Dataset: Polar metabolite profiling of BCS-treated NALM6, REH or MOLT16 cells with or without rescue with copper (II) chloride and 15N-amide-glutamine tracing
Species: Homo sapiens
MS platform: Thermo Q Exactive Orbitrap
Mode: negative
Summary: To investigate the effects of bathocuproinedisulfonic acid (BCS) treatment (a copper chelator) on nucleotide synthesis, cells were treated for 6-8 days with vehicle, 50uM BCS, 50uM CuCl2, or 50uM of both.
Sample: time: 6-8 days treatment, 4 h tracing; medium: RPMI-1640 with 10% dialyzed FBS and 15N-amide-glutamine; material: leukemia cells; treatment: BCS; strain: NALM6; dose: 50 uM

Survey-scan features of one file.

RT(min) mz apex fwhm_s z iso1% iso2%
6.56 595.983 2.1e5 7 - - -
6.59 226.997 3.3e5 11 - - -
6.59 110.026 2.9e5 25 - - -
6.59 472.944 2.2e5 7 - - -
6.61 382.982 1.9e5 6 - - -
6.61 556.024 1.4e5 9 - - -
6.61 172.027 3.7e5 7 - - -
6.61 262.983 2.7e5 7 - - -
6.64 153.993 8.1e5 10 - - -
6.64 153.994 8.0e5 7 - - -
6.64 87.997 3.5e5 9 - - -
6.64 246.986 1.3e5 9 - - -
6.64 246.006 1.2e5 6 - - -
6.65 395.169 8.8e5 6 - - -
6.65 306.967 4.0e5 6 - - -
6.66 115.078 3.2e5 16 - - -
6.68 257.875 3.7e5 6 - - -
6.68 139.007 2.4e5 7 - - -
6.68 154.997 2.4e5 6 - - -
6.68 199.992 2.3e5 10 - - -
6.68 230.996 1.9e5 4 - - -
6.68 123.988 1.6e5 9 - - -
6.71 189.993 2.2e5 9 - - -
6.71 369.002 1.9e5 12 - - -
6.73 258.091 5.1e5 11 - - -
6.73 177.980 2.0e5 10 - - -
6.73 228.997 2.0e5 7 - - -
6.73 137.026 1.6e5 12 - - -
6.75 258.978 2.7e5 6 - - -
6.76 123.996 2.7e5 13 - - -
6.76 201.003 2.0e5 10 - - -
6.76 96.009 1.4e5 6 - - -
6.78 257.870 3.1e5 11 - - -
6.78 395.172 1.2e6 15 1 18 -
6.78 395.994 5.5e5 13 - - -
6.78 307.004 4.4e5 15 - - -
6.78 273.006 3.2e5 13 - - -
6.78 307.128 2.2e5 15 - - -
6.78 395.053 1.9e5 12 - - -
6.78 394.885 1.6e5 10 - - -
